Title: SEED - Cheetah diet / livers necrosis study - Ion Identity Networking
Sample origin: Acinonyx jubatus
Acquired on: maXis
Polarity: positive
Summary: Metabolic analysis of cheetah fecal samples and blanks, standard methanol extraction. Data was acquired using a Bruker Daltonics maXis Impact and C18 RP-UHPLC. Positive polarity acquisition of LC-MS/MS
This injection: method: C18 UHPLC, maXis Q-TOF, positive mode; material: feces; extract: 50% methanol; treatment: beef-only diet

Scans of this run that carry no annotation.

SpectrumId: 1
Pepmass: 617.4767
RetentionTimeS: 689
ms2:
  477.9875: 5
  540.0164: 9
  558.0132: 4
  559.4384: 3
  559.5163: 100
  560.5195: 44
  561.5286: 7
  615.5761: 6

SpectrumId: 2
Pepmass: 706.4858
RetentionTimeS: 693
ms2:
  175.0338: 7
  189.0146: 6
  344.0163: 6
  559.5270: 6
  706.4794: 100

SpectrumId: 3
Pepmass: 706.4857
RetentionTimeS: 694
ms2:
  80.9490: 4
  267.1223: 4
  703.0214: 4
  706.4846: 100

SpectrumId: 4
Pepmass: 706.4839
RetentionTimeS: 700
ms2:
  184.8952: 3
  525.3492: 3
  706.4827: 100

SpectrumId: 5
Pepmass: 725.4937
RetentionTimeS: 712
ms2:
  158.9679: 9
  685.4335: 23
  723.6181: 9
  725.4948: 100

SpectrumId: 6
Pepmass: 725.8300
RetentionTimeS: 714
ms2:
  107.9652: 5
  226.9505: 5
  421.2237: 5
  685.4420: 24
  686.4450: 8
  723.6066: 5
  725.8297: 100

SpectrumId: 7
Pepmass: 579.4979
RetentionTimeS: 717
ms2:
  158.9658: 4
  216.9239: 7
  327.0082: 4
  577.3673: 7
  579.4964: 100

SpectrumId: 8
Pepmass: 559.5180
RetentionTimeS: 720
ms2:
  90.9771: 3
  559.5181: 100

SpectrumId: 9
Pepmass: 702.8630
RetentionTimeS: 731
ms2:
  90.9774: 16
  158.9675: 16
  226.9523: 100
  227.9653: 6
  238.9098: 5
  294.9384: 7
  362.9287: 13
